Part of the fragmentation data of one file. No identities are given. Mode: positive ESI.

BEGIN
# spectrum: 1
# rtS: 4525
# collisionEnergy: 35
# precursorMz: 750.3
# mass/charge, norm. int.
353.2, 339
467.2, 403
468.3, 559
475.4, 799
485.2, 728
565.3, 784
661.5, 838
665.5, 999
733.0, 703
737.6, 322
END

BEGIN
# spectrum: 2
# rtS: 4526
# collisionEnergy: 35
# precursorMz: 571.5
# mass/charge, norm. int.
202.1, 999
284.2, 103
324.3, 46
371.2, 779
402.3, 101
453.3, 34
553.3, 44
559.5, 33
END

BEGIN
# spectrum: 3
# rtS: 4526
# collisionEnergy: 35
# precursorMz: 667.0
# mass/charge, norm. int.
548.5, 176
599.6, 226
602.8, 213
622.4, 213
648.4, 300
651.2, 729
652.1, 999
653.8, 218
655.2, 378
657.7, 414
END

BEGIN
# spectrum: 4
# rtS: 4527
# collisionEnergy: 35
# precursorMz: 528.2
# mass/charge, norm. int.
336.5, 316
384.2, 337
392.9, 235
447.1, 277
448.3, 999
485.5, 311
510.5, 251
513.0, 315
514.0, 328
516.4, 625
END

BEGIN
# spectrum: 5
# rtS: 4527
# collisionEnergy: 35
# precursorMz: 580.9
# mass/charge, norm. int.
432.2, 524
520.2, 403
536.4, 463
538.6, 327
562.5, 999
563.2, 974
564.6, 395
568.6, 891
569.3, 450
571.3, 799
END

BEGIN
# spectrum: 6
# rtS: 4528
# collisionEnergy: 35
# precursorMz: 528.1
# mass/charge, norm. int.
408.2, 257
447.1, 679
448.2, 999
485.3, 492
509.2, 292
512.1, 266
513.8, 475
516.6, 473
518.6, 275
519.3, 246
END

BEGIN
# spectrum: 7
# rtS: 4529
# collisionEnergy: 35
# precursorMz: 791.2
# mass/charge, norm. int.
485.3, 241
661.6, 284
665.5, 366
717.8, 254
726.0, 205
727.1, 226
772.7, 275
773.6, 958
776.0, 999
777.3, 240
END

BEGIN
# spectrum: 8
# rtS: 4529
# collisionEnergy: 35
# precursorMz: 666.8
# mass/charge, norm. int.
591.2, 305
604.1, 268
648.3, 485
649.4, 421
650.7, 905
651.5, 782
652.3, 999
654.4, 391
655.4, 513
657.1, 389
END

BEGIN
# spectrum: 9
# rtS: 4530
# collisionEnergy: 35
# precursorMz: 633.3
# mass/charge, norm. int.
542.9, 416
556.5, 386
558.9, 652
563.2, 406
574.4, 444
590.9, 639
614.7, 999
620.8, 662
623.3, 363
624.2, 469
END

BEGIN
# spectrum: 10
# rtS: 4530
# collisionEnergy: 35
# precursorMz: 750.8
# mass/charge, norm. int.
353.2, 268
354.2, 281
467.3, 380
468.3, 293
475.5, 545
485.3, 455
565.3, 435
661.6, 416
665.5, 999
733.2, 393
END

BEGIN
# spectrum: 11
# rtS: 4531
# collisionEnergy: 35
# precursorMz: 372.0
# mass/charge, norm. int.
328.0, 493
344.1, 434
345.0, 435
348.6, 388
353.3, 666
354.2, 556
355.2, 457
357.4, 446
362.9, 804
372.0, 999
END

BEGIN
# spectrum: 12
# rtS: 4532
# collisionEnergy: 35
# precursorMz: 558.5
# mass/charge, norm. int.
215.1, 245
259.2, 122
303.3, 214
347.2, 252
391.4, 190
435.2, 261
479.2, 189
515.5, 50
541.1, 999
549.0, 59
END

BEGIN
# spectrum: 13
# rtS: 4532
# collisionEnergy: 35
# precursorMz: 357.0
# mass/charge, norm. int.
285.8, 615
287.0, 680
313.0, 620
314.1, 512
328.7, 674
330.2, 713
339.2, 916
345.3, 453
348.1, 689
357.0, 999
END

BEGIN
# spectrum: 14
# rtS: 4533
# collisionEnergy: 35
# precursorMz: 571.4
# mass/charge, norm. int.
202.0, 999
284.3, 89
324.2, 36
371.3, 613
402.3, 91
552.6, 35
553.5, 57
556.3, 39
559.0, 50
562.0, 47
END

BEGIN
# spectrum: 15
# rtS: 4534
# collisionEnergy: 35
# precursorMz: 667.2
# mass/charge, norm. int.
586.4, 54
597.9, 52
599.0, 60
648.7, 182
649.6, 121
651.0, 221
652.1, 999
652.8, 136
654.8, 246
657.5, 120
END

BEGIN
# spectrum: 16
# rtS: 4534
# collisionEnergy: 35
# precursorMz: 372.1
# mass/charge, norm. int.
283.9, 312
301.8, 364
311.9, 374
327.1, 434
328.1, 607
347.9, 380
353.1, 349
354.2, 493
362.9, 999
366.4, 368
END

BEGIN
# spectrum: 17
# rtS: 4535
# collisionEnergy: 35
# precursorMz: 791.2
# mass/charge, norm. int.
661.4, 234
665.5, 218
672.5, 208
718.2, 375
731.1, 211
746.2, 218
772.8, 277
773.5, 736
776.0, 999
777.2, 209
END

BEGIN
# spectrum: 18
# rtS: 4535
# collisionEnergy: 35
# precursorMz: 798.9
# mass/charge, norm. int.
475.2, 537
726.0, 781
779.8, 592
780.7, 944
781.4, 938
782.6, 999
783.6, 920
785.3, 984
786.2, 502
789.6, 554
END

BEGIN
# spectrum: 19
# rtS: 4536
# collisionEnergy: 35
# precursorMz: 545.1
# mass/charge, norm. int.
322.4, 357
455.5, 290
500.6, 248
526.4, 548
527.4, 395
528.5, 264
529.9, 999
532.6, 300
533.6, 362
535.1, 487
END

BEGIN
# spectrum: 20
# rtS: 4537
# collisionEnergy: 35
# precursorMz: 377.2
# mass/charge, norm. int.
250.0, 290
305.8, 388
331.7, 294
332.9, 999
333.8, 879
350.8, 313
359.0, 480
360.2, 375
368.1, 265
374.3, 336
END

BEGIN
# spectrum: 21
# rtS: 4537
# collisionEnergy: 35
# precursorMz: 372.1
# mass/charge, norm. int.
329.0, 292
344.7, 407
347.8, 248
348.8, 301
354.3, 428
355.1, 344
362.8, 999
365.8, 327
369.0, 333
371.8, 938
END

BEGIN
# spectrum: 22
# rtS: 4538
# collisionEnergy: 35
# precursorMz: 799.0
# mass/charge, norm. int.
734.1, 374
736.8, 392
738.3, 359
755.1, 585
780.6, 999
781.7, 276
783.2, 478
783.9, 622
786.8, 328
790.2, 316
END

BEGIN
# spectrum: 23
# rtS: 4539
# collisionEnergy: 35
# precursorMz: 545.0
# mass/charge, norm. int.
322.2, 502
382.8, 375
455.1, 384
455.9, 522
475.4, 440
501.2, 335
526.3, 446
527.5, 672
529.8, 999
535.3, 600
END

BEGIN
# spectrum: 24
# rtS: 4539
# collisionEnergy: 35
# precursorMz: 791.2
# mass/charge, norm. int.
665.3, 213
672.3, 272
718.0, 207
718.7, 223
746.0, 190
773.4, 777
775.0, 205
776.1, 999
777.1, 181
782.0, 212
END

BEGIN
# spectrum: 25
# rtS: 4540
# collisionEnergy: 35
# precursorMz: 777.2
# mass/charge, norm. int.
647.7, 238
690.5, 214
704.2, 377
713.2, 267
758.7, 985
759.5, 551
760.5, 217
762.0, 999
767.5, 196
768.2, 479
END

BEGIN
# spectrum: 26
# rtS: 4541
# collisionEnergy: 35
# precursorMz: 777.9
# mass/charge, norm. int.
661.6, 618
698.3, 514
704.3, 740
712.3, 287
713.2, 367
733.4, 691
759.7, 999
761.9, 495
762.8, 461
768.3, 456
END

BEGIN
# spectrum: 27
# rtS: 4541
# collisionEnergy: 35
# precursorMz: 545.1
# mass/charge, norm. int.
340.2, 180
455.2, 246
455.9, 266
500.4, 286
501.3, 257
526.5, 294
527.5, 531
529.8, 999
533.2, 402
535.2, 413
END

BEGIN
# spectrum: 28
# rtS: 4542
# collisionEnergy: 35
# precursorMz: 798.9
# mass/charge, norm. int.
710.0, 316
719.4, 327
734.7, 337
754.5, 396
781.0, 999
782.9, 755
784.2, 729
786.8, 579
787.9, 285
789.7, 583
END

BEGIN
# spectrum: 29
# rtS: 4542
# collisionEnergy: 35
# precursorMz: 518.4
# mass/charge, norm. int.
322.4, 333
382.9, 335
433.0, 199
447.0, 999
455.9, 191
475.6, 350
500.1, 288
502.6, 202
506.8, 788
509.2, 226
END

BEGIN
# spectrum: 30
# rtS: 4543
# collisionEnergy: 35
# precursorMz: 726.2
# mass/charge, norm. int.
615.4, 628
652.2, 854
661.4, 732
667.3, 586
707.4, 960
708.4, 651
709.2, 832
711.0, 468
713.0, 874
716.7, 999
END

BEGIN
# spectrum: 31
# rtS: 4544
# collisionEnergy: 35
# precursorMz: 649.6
# mass/charge, norm. int.
349.2, 162
462.3, 144
535.6, 126
558.3, 89
575.4, 131
579.0, 411
631.7, 100
635.5, 266
636.2, 115
637.7, 999
END

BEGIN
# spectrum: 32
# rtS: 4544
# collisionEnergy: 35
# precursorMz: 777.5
# mass/charge, norm. int.
561.5, 182
647.6, 202
695.0, 187
704.3, 430
712.9, 212
758.9, 353
759.7, 999
761.9, 504
762.6, 405
768.2, 633
END

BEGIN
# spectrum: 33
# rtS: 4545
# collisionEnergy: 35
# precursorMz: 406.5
# mass/charge, norm. int.
278.0, 736
315.8, 542
316.8, 999
362.0, 653
363.0, 830
380.8, 492
388.2, 971
389.4, 680
395.3, 547
396.7, 564
END

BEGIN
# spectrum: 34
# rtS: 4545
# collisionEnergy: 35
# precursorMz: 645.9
# mass/charge, norm. int.
571.8, 450
577.1, 327
578.4, 300
601.9, 474
626.1, 471
627.4, 999
628.5, 450
631.3, 613
633.5, 282
634.5, 319
END

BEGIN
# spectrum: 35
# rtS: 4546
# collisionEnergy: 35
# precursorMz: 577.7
# mass/charge, norm. int.
221.1, 161
229.4, 150
251.6, 218
273.6, 223
295.4, 198
317.5, 109
516.0, 143
559.5, 193
560.4, 999
568.0, 106
END

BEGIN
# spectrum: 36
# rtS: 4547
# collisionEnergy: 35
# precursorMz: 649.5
# mass/charge, norm. int.
349.2, 225
462.2, 159
535.6, 123
558.4, 92
575.4, 170
578.8, 348
579.6, 118
631.8, 180
635.7, 414
637.8, 999
END

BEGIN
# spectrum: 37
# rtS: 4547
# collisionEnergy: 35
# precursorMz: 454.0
# mass/charge, norm. int.
262.0, 591
288.1, 471
306.2, 879
363.8, 999
389.9, 281
393.2, 296
408.1, 437
409.0, 282
436.3, 682
438.9, 264
END

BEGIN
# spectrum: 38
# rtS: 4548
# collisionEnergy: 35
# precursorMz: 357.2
# mass/charge, norm. int.
286.9, 702
296.9, 540
313.1, 764
314.0, 508
333.7, 548
339.2, 683
342.3, 599
347.9, 999
351.5, 741
354.3, 520
END

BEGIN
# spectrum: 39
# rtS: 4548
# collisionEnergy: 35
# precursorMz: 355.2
# mass/charge, norm. int.
284.9, 659
310.8, 592
311.9, 287
326.9, 286
328.8, 321
331.8, 317
337.1, 642
344.6, 462
345.8, 265
354.9, 999
END

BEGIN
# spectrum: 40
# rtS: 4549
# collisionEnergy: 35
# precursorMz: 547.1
# mass/charge, norm. int.
503.5, 197
504.4, 102
527.1, 93
528.1, 199
529.1, 183
531.0, 999
531.9, 506
534.7, 176
536.6, 866
537.5, 213
END

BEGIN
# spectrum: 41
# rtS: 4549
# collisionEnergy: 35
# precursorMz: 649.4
# mass/charge, norm. int.
349.2, 177
462.2, 142
535.5, 123
558.3, 71
575.5, 149
578.9, 269
579.6, 113
631.8, 117
635.7, 295
637.7, 999
END

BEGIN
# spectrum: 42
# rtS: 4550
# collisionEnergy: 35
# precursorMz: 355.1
# mass/charge, norm. int.
267.0, 260
284.9, 911
311.1, 610
326.9, 325
328.4, 320
331.8, 635
337.3, 693
344.7, 347
351.6, 234
354.9, 999
END

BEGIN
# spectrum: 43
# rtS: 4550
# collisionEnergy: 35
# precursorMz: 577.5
# mass/charge, norm. int.
221.0, 185
229.6, 145
251.6, 243
273.6, 204
295.6, 228
317.7, 115
516.5, 139
559.3, 227
560.3, 999
568.0, 119
END

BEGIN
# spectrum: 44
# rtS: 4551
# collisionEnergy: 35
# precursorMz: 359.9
# mass/charge, norm. int.
299.1, 321
315.9, 428
316.7, 417
318.0, 267
341.0, 326
342.0, 526
349.6, 310
354.9, 318
357.6, 291
359.7, 999
END

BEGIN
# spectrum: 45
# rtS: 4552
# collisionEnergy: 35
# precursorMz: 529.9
# mass/charge, norm. int.
385.0, 242
385.9, 230
448.5, 270
449.2, 694
450.1, 999
512.5, 265
513.7, 283
514.6, 498
517.7, 261
520.5, 234
END

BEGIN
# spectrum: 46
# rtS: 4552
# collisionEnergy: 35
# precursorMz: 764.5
# mass/charge, norm. int.
467.3, 305
468.3, 300
485.4, 601
503.4, 326
522.5, 258
579.4, 408
636.1, 244
679.6, 999
689.5, 510
747.2, 364
END

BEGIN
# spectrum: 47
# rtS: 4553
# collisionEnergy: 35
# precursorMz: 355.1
# mass/charge, norm. int.
284.9, 777
310.9, 564
313.9, 253
326.9, 299
328.6, 283
331.9, 379
337.2, 574
344.8, 592
349.0, 206
354.9, 999
END

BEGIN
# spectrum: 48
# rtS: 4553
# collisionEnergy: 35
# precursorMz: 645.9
# mass/charge, norm. int.
526.9, 299
534.2, 364
578.5, 314
582.7, 448
626.9, 361
627.8, 999
629.2, 605
630.1, 277
633.3, 979
634.7, 371
END

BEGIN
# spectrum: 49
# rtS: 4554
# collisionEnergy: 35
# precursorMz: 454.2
# mass/charge, norm. int.
262.0, 448
279.9, 300
288.1, 476
306.0, 953
363.8, 999
381.4, 293
390.1, 396
409.9, 369
436.4, 296
454.0, 326
END

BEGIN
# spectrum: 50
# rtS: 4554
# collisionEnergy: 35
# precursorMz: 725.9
# mass/charge, norm. int.
652.3, 376
662.3, 345
707.5, 515
708.4, 539
709.9, 739
712.6, 999
713.6, 563
714.5, 953
715.4, 559
716.6, 759
END

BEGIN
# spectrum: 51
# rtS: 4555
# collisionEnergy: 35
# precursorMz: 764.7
# mass/charge, norm. int.
353.2, 246
467.3, 388
468.3, 349
485.3, 627
503.5, 301
522.7, 273
579.6, 507
679.7, 999
689.6, 464
746.9, 222
END

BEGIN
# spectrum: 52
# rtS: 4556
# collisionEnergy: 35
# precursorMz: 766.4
# mass/charge, norm. int.
354.0, 492
468.2, 592
580.3, 854
680.8, 988
690.4, 538
691.4, 829
699.5, 520
746.3, 565
748.1, 999
757.0, 627
END

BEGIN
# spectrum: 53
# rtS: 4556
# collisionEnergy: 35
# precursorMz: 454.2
# mass/charge, norm. int.
262.0, 442
280.0, 275
288.1, 416
305.9, 999
363.9, 836
381.5, 281
390.1, 333
409.9, 248
436.2, 534
442.5, 379
END

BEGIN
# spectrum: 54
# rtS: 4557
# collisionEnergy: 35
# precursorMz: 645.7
# mass/charge, norm. int.
508.7, 300
571.9, 390
577.7, 519
601.5, 421
626.2, 367
627.2, 739
628.4, 701
630.9, 293
633.0, 999
636.2, 364
END

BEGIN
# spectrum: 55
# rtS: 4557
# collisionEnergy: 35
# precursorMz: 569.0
# mass/charge, norm. int.
221.2, 551
243.1, 384
524.2, 435
525.2, 490
526.1, 340
550.5, 736
551.4, 937
553.0, 623
553.7, 359
557.1, 999
END

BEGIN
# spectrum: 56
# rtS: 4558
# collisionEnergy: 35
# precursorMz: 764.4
# mass/charge, norm. int.
467.3, 348
468.3, 340
485.3, 584
503.5, 309
522.5, 243
579.5, 543
635.9, 240
679.6, 999
689.6, 520
746.9, 285
END

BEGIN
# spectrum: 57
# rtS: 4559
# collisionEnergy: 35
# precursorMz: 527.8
# mass/charge, norm. int.
336.4, 791
383.0, 824
447.0, 700
455.9, 775
484.7, 959
485.8, 392
509.2, 999
510.3, 380
515.5, 799
518.7, 540
END

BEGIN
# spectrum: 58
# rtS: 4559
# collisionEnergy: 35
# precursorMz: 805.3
# mass/charge, norm. int.
349.3, 273
462.3, 373
463.4, 113
475.4, 252
577.4, 162
594.3, 999
595.4, 168
661.4, 264
787.5, 118
788.3, 118
END

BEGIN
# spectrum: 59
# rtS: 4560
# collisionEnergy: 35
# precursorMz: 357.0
# mass/charge, norm. int.
301.3, 260
312.9, 331
333.9, 384
338.1, 327
339.0, 517
346.7, 340
347.7, 310
351.7, 262
353.8, 252
356.8, 999
END

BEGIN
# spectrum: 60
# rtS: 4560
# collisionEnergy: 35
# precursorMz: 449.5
# mass/charge, norm. int.
360.0, 577
362.8, 489
404.9, 927
406.0, 570
431.5, 999
432.5, 729
435.0, 440
437.6, 738
440.0, 891
440.8, 657
END

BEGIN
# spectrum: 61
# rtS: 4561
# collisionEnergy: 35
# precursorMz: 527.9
# mass/charge, norm. int.
336.1, 451
382.6, 696
447.1, 999
485.0, 962
508.6, 477
509.5, 645
512.3, 634
513.5, 577
518.1, 639
519.3, 602
END

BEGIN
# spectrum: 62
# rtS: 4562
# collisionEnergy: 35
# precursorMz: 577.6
# mass/charge, norm. int.
221.1, 129
229.5, 164
251.5, 245
273.5, 299
295.5, 247
339.5, 132
516.4, 131
559.6, 232
560.3, 999
565.6, 130
END

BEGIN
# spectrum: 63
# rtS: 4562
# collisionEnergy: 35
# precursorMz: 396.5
# mass/charge, norm. int.
339.1, 344
351.4, 517
352.1, 999
353.0, 874
370.9, 496
378.2, 818
379.3, 532
385.6, 397
387.7, 396
396.1, 732
END

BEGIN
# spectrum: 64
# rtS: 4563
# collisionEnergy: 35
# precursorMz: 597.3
# mass/charge, norm. int.
484.5, 324
524.6, 713
538.1, 591
552.7, 999
553.8, 383
579.5, 792
580.5, 335
581.8, 467
585.7, 499
588.4, 499
END

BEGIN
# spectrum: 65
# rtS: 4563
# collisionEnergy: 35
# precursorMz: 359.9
# mass/charge, norm. int.
298.9, 256
315.2, 362
316.0, 422
316.9, 287
333.8, 264
341.4, 475
342.1, 235
350.7, 357
357.3, 398
359.7, 999
END

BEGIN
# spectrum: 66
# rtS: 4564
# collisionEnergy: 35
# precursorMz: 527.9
# mass/charge, norm. int.
336.3, 342
446.8, 999
456.0, 335
485.0, 550
509.3, 260
510.3, 318
512.0, 477
515.4, 457
516.4, 685
518.5, 329
END

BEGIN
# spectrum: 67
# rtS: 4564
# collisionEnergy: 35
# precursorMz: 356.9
# mass/charge, norm. int.
285.9, 496
287.0, 362
297.1, 445
314.0, 333
329.0, 351
337.8, 569
338.9, 403
346.7, 400
347.7, 388
356.9, 999
END

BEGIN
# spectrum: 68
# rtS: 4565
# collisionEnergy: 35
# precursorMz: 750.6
# mass/charge, norm. int.
353.1, 275
467.2, 266
468.4, 342
475.3, 548
485.3, 427
565.4, 486
622.0, 209
661.5, 461
665.4, 999
733.2, 317
END

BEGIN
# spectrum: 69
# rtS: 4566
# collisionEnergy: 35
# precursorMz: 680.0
# mass/charge, norm. int.
564.9, 340
565.6, 304
613.7, 493
620.4, 291
661.4, 851
662.3, 536
665.4, 314
667.4, 888
668.4, 583
670.5, 999
END

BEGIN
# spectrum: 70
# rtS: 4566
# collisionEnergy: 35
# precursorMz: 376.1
# mass/charge, norm. int.
304.0, 257
331.1, 499
331.9, 999
333.0, 563
349.5, 292
357.5, 337
358.3, 422
364.6, 287
369.5, 533
376.0, 629
END

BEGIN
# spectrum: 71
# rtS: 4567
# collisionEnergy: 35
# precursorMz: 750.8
# mass/charge, norm. int.
353.2, 242
467.3, 405
468.2, 390
475.4, 747
485.3, 549
565.4, 464
622.0, 253
661.6, 656
665.4, 999
733.0, 297
END

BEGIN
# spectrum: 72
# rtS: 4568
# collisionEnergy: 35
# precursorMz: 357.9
# mass/charge, norm. int.
253.2, 839
286.8, 494
297.1, 927
298.1, 427
339.3, 462
340.2, 413
346.1, 393
348.0, 421
352.5, 391
357.9, 999
END

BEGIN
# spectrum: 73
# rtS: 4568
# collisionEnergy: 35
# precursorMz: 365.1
# mass/charge, norm. int.
276.7, 394
320.8, 832
321.9, 913
336.7, 317
346.2, 591
347.2, 999
355.1, 385
356.2, 314
361.1, 338
365.0, 536
END

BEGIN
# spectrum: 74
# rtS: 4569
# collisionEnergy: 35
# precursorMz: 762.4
# mass/charge, norm. int.
596.3, 98
596.9, 96
605.3, 182
653.0, 167
653.6, 131
743.7, 156
744.4, 208
746.4, 115
750.3, 999
752.8, 115
END

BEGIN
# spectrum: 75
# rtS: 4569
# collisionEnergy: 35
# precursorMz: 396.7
# mass/charge, norm. int.
323.5, 167
340.0, 249
352.1, 686
352.9, 617
368.1, 187
370.8, 206
378.2, 999
379.3, 651
387.9, 247
397.0, 433
END

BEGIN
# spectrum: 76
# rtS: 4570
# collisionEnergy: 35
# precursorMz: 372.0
# mass/charge, norm. int.
298.3, 294
328.2, 501
329.1, 442
347.9, 287
353.1, 321
354.1, 293
356.5, 363
362.8, 999
365.8, 297
369.7, 285
END

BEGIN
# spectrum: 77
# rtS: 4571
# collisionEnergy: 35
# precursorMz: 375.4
# mass/charge, norm. int.
330.9, 999
331.9, 786
333.0, 371
351.7, 381
357.0, 670
358.0, 695
363.7, 559
365.9, 365
369.4, 394
372.7, 496
END

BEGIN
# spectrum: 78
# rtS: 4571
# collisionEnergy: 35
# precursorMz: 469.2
# mass/charge, norm. int.
320.0, 156
395.2, 134
409.2, 340
424.5, 206
426.1, 139
451.3, 452
452.4, 227
457.1, 140
457.8, 999
460.0, 221
END

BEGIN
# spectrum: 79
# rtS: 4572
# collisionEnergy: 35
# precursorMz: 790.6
# mass/charge, norm. int.
726.3, 184
748.1, 365
770.2, 172
772.2, 236
773.2, 632
775.1, 509
775.9, 999
776.8, 183
778.3, 348
779.0, 210
END

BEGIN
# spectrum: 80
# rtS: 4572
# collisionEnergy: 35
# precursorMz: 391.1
# mass/charge, norm. int.
303.6, 416
318.0, 411
334.1, 450
346.9, 999
347.9, 708
364.9, 526
372.4, 632
373.3, 553
380.7, 473
384.9, 441
END

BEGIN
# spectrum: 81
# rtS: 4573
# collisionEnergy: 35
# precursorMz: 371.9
# mass/charge, norm. int.
297.4, 412
299.9, 438
301.0, 395
328.4, 391
345.0, 438
353.2, 558
354.0, 501
362.8, 999
366.6, 376
371.9, 894
END

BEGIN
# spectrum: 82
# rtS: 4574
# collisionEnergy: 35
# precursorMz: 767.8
# mass/charge, norm. int.
653.6, 552
682.0, 578
704.5, 337
749.2, 999
750.3, 673
751.1, 343
751.8, 355
752.7, 577
755.2, 390
758.3, 514
END

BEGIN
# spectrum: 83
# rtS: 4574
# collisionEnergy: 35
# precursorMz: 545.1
# mass/charge, norm. int.
322.2, 374
455.7, 472
475.4, 501
501.2, 238
526.9, 262
527.6, 388
529.7, 999
533.1, 384
535.4, 610
536.3, 264
END

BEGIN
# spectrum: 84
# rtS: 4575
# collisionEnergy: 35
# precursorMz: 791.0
# mass/charge, norm. int.
672.4, 209
704.0, 185
717.8, 186
718.7, 242
772.8, 414
773.6, 477
775.5, 423
776.3, 999
778.5, 364
782.2, 326
END

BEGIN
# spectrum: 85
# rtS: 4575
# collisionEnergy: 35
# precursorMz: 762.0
# mass/charge, norm. int.
596.6, 213
605.5, 275
639.2, 173
644.1, 184
653.1, 313
743.6, 195
744.4, 175
746.8, 177
750.1, 999
752.4, 128
END

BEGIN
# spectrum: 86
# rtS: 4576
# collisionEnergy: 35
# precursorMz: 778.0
# mass/charge, norm. int.
448.5, 422
543.6, 380
590.9, 477
600.1, 535
661.7, 377
712.7, 999
733.4, 473
759.6, 473
760.6, 626
766.3, 717
END

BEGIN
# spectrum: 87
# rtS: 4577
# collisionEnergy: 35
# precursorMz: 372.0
# mass/charge, norm. int.
330.0, 373
344.9, 358
347.9, 419
353.3, 584
354.3, 412
360.5, 409
361.5, 311
362.9, 999
366.0, 331
372.1, 682
END

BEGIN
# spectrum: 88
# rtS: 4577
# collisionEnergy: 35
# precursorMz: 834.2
# mass/charge, norm. int.
751.4, 192
755.6, 304
760.1, 227
772.9, 397
814.4, 149
816.5, 173
817.9, 163
819.3, 195
821.2, 999
822.8, 258
END

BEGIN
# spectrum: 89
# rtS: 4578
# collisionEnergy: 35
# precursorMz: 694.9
# mass/charge, norm. int.
588.7, 139
612.8, 162
621.1, 158
675.7, 268
676.5, 315
677.6, 500
679.7, 192
680.9, 197
682.7, 201
685.9, 999
END

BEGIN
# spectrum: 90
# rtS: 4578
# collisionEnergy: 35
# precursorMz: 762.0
# mass/charge, norm. int.
596.6, 249
605.4, 201
644.3, 162
653.0, 447
743.5, 228
744.3, 241
745.6, 106
746.6, 177
750.0, 999
752.3, 154
END

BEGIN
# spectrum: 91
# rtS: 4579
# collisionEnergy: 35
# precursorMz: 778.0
# mass/charge, norm. int.
448.4, 595
591.1, 968
599.9, 778
657.1, 607
712.4, 882
713.2, 753
759.8, 999
760.6, 888
762.2, 659
766.3, 920
END

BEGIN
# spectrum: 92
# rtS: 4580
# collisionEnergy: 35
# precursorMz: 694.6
# mass/charge, norm. int.
618.9, 446
649.6, 399
651.3, 294
676.3, 925
677.2, 600
678.6, 811
680.8, 999
681.8, 672
683.0, 389
685.3, 427
END

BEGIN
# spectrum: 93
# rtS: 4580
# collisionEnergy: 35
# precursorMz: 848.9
# mass/charge, norm. int.
770.2, 227
773.7, 206
787.4, 687
788.7, 397
805.4, 257
831.8, 318
834.9, 493
835.8, 472
836.8, 890
837.6, 999
END

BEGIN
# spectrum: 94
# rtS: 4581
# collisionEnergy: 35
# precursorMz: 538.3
# mass/charge, norm. int.
298.2, 71
338.3, 999
364.4, 31
519.8, 62
521.2, 129
525.9, 33
529.2, 37
END

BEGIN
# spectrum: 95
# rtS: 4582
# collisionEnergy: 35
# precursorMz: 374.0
# mass/charge, norm. int.
329.0, 371
330.0, 602
347.3, 451
355.6, 566
356.3, 429
362.9, 559
364.0, 360
364.9, 659
367.8, 409
374.0, 999
END

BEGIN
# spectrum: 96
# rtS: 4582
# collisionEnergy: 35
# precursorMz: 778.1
# mass/charge, norm. int.
448.4, 478
561.5, 419
590.9, 497
599.9, 476
657.1, 445
690.5, 391
712.7, 999
759.4, 518
760.3, 883
766.1, 908
END

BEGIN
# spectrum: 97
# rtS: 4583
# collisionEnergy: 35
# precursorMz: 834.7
# mass/charge, norm. int.
755.5, 795
758.5, 380
759.8, 513
768.3, 390
772.8, 498
817.0, 632
818.5, 344
821.0, 999
821.7, 547
822.8, 429
END

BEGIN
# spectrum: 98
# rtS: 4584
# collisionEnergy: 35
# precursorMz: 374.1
# mass/charge, norm. int.
329.2, 797
330.0, 376
331.1, 586
348.0, 390
355.3, 378
356.4, 999
363.9, 433
365.4, 656
371.0, 402
374.0, 447
END

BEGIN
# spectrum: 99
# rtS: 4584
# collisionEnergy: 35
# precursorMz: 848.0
# mass/charge, norm. int.
782.7, 290
787.6, 386
804.4, 246
829.9, 479
831.2, 760
832.4, 903
834.3, 999
835.3, 777
836.0, 605
838.3, 217
END

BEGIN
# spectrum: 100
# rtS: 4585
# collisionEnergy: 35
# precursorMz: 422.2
# mass/charge, norm. int.
317.8, 148
331.8, 999
332.9, 146
348.9, 156
349.8, 303
362.7, 131
377.0, 114
403.3, 126
404.3, 143
412.8, 200
END
